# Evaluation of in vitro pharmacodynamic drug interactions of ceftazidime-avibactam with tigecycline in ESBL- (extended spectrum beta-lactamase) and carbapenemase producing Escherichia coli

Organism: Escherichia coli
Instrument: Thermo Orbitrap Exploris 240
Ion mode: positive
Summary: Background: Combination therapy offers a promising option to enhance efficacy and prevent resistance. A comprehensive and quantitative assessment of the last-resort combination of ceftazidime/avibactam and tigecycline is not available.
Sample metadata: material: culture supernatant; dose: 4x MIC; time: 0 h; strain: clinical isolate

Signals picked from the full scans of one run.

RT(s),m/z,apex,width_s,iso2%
805,218.1498,2.6e6,7,-
805,388.2189,5.9e5,10,-
806,285.2031,4.1e6,8,-
806,70.0650,4.1e6,7,-
806,72.0806,3.3e6,9,-
806,494.3082,7.3e5,13,-
806,247.6578,6.2e5,8,-
807,86.0963,5.9e6,6,-
807,104.0705,2.4e6,24,-
807,205.1181,6.8e5,6,-
808,258.1447,8.5e5,7,-
808,143.1052,8.3e5,6,-
808,662.3115,6.0e5,23,-
809,150.0581,3.5e6,6,-
809,249.0452,1.9e6,6,-
809,241.0310,1.8e6,6,-
809,245.0381,1.4e6,6,-
810,278.6509,7.5e5,8,-
811,304.1613,2.0e6,6,-
811,304.1744,7.0e5,7,-
813,213.0981,5.9e6,6,-
814,118.0861,4.9e6,91,-
814,90.0548,4.2e6,20,-
814,150.0582,3.6e6,9,-
814,84.0807,3.3e6,6,-
814,690.3120,1.1e6,10,-
814,526.2433,7.6e5,9,-
815,555.2769,1.4e6,8,-
815,501.3755,1.0e6,10,-
816,243.1087,1.6e6,9,9
816,290.1457,1.5e6,6,-
816,289.1868,8.6e5,8,-
816,251.1916,6.6e5,10,-
817,397.2556,2.9e6,9,-
817,277.1392,2.0e6,6,-
817,427.7092,1.1e6,11,-
818,86.0963,5.4e6,11,-
818,104.0705,2.2e6,20,-
819,84.0806,2.3e6,6,-
819,360.1988,8.5e5,6,-
819,247.1533,7.5e5,6,-
819,267.1086,6.4e5,6,-
820,72.0807,3.2e6,8,-
820,354.1770,9.2e5,7,-
821,276.1554,1.9e6,6,-
823,70.0650,6.9e6,32,-
823,490.2504,2.4e6,6,-
823,175.1188,1.8e6,6,-
824,86.0963,5.1e6,5,-
824,262.1395,3.2e6,6,-
824,301.2231,2.8e6,16,-
824,240.1706,7.6e5,8,-
824,766.8696,6.4e5,12,-
824,258.1944,6.3e5,8,-
825,84.0806,1.8e6,12,-
826,129.1021,4.3e6,9,-
826,588.4072,2.8e6,8,7
827,150.0581,3.4e6,8,-
827,294.7073,2.3e6,9,-
827,106.0497,1.5e6,83,-
828,450.7119,7.7e5,6,-
829,275.1712,6.6e6,6,-
829,577.7746,7.1e5,16,-
829,439.1949,6.4e5,8,-
830,86.0963,5.1e6,6,-
830,266.1660,7.0e5,7,-
831,425.2616,4.2e6,10,3
831,243.1086,2.1e6,7,-
831,374.2144,6.2e5,7,-
832,213.1345,1.4e6,8,-
832,512.2820,7.7e5,11,-
832,425.2140,6.7e5,7,-
833,277.1635,9.3e5,11,-
833,467.7055,7.3e5,8,-
833,390.2092,6.4e5,7,-
834,150.0581,3.5e6,16,-
834,219.1472,1.0e6,14,-
835,200.1392,2.0e6,9,-
835,218.1442,6.4e5,10,-
836,86.0963,5.4e6,18,-
836,72.0806,3.3e6,13,-
836,690.3117,2.5e6,13,-
836,360.1987,1.3e6,6,-
836,218.1552,8.3e5,12,-
836,218.1427,7.0e5,15,-
836,102.0548,8.0e5,28,-
836,479.2222,6.1e5,7,-
837,104.0705,2.2e6,7,-
841,201.1232,2.6e6,9,-
843,577.2821,6.9e5,9,16
844,294.1480,7.2e6,9,4
845,230.1497,6.9e5,14,-
846,334.1606,9.0e5,6,-
847,489.2412,6.6e5,6,-
848,104.0705,2.2e6,7,-
848,290.1457,1.7e6,6,-
848,405.2090,1.0e6,6,-
848,252.1629,8.6e5,6,-
848,393.1985,7.4e5,6,-
848,371.0249,1.2e6,7,-
848,503.3184,8.7e5,7,-
848,256.6449,7.2e5,9,-
849,70.0650,4.2e6,24,-
850,86.0963,5.0e6,9,-
850,88.0392,3.4e6,11,-
850,72.0806,3.1e6,16,-
851,361.1828,3.3e6,6,-
851,305.1586,6.6e5,6,-
852,425.2142,2.9e6,6,-
852,275.1713,8.5e5,6,-
852,303.1774,6.8e5,9,-
853,262.1508,6.2e6,6,-
853,104.0705,2.3e6,14,-
853,333.1403,1.4e6,7,-
853,719.8676,6.9e5,13,-
853,532.2721,6.2e5,7,-
854,262.1396,2.2e6,6,-
855,718.8647,1.8e6,15,-
855,192.0865,6.0e5,21,-
856,173.1283,1.9e6,6,-
856,573.2984,1.6e6,7,-
856,84.0806,1.3e6,20,-
856,609.2606,1.2e6,6,-
856,222.6556,7.7e5,10,-
857,128.0704,9.5e5,23,-
858,163.1075,4.2e6,6,-
858,333.1878,1.1e6,6,-
858,318.2132,9.7e5,6,-
858,347.1923,6.1e5,8,-
859,338.1820,3.2e6,7,3
859,72.0806,3.2e6,4,-
859,261.1555,1.0e6,6,-
859,145.0970,6.2e5,8,-
860,258.1447,2.4e6,6,-
860,74.0599,1.1e6,15,-
860,275.2075,7.4e5,18,-
860,494.3081,7.2e5,12,-
861,377.2028,7.3e5,8,-
861,285.1654,2.3e6,6,-
861,190.6181,1.1e6,5,-
862,150.0582,3.2e6,6,-
862,668.9928,1.2e6,16,-
863,297.0480,2.7e6,9,-
863,328.0629,1.4e6,6,-
863,652.8197,1.1e6,10,-
863,570.7851,8.5e5,12,-
864,310.1759,3.4e6,6,-
864,699.8510,9.7e5,11,-
864,392.1664,6.0e5,8,-
865,447.2306,1.3e6,6,-
866,150.0581,3.3e6,5,-
867,100.0756,9.8e5,32,-
867,653.3214,7.5e5,11,-
868,86.0963,5.6e6,13,-
868,246.1559,7.0e5,6,-
869,190.6182,4.4e6,9,-
869,391.1935,2.6e6,8,-
869,322.7080,1.8e6,8,-
869,590.8064,1.3e6,12,-
869,319.1721,1.2e6,6,-
869,669.6612,9.0e5,18,-
869,269.1607,8.4e5,12,-
869,419.2373,6.7e5,6,-
869,613.3293,6.5e5,23,-
870,360.1988,3.6e6,6,-
870,150.0582,3.3e6,6,-
871,397.2383,1.3e6,10,-
871,397.2418,1.1e6,11,-
872,208.6526,5.5e6,9,-
872,314.0981,3.2e6,9,-
872,104.0705,2.0e6,39,-
872,89.1072,8.8e5,8,-
873,551.3030,2.8e6,5,8
873,277.1525,1.5e6,5,-
873,251.1664,1.1e6,8,-
873,259.1289,1.0e6,6,-
873,84.0792,6.7e5,7,-
873,298.1371,6.7e5,8,-
873,607.3151,5.9e5,5,-
874,305.1585,2.1e6,6,-
874,361.1828,7.7e5,7,-
875,74.0599,1.1e6,13,-
875,276.1463,8.9e5,6,-
876,150.0582,3.4e6,9,-
876,266.1660,1.5e6,16,-
877,531.3244,1.2e6,14,-
877,639.8122,1.0e6,11,-
877,222.6556,8.4e5,8,-
878,218.1498,5.2e6,6,-
879,276.1660,3.3e6,6,-
879,216.1341,1.3e6,6,-
879,235.1423,8.7e5,6,-
880,74.0599,1.0e6,13,-
880,494.2460,8.6e5,15,-
880,363.1872,8.5e5,7,-
881,240.0500,1.1e6,8,-
882,291.1660,1.0e6,7,-
882,257.0532,6.8e5,9,-
882,333.1766,6.7e5,7,-
883,166.0861,5.4e6,5,-
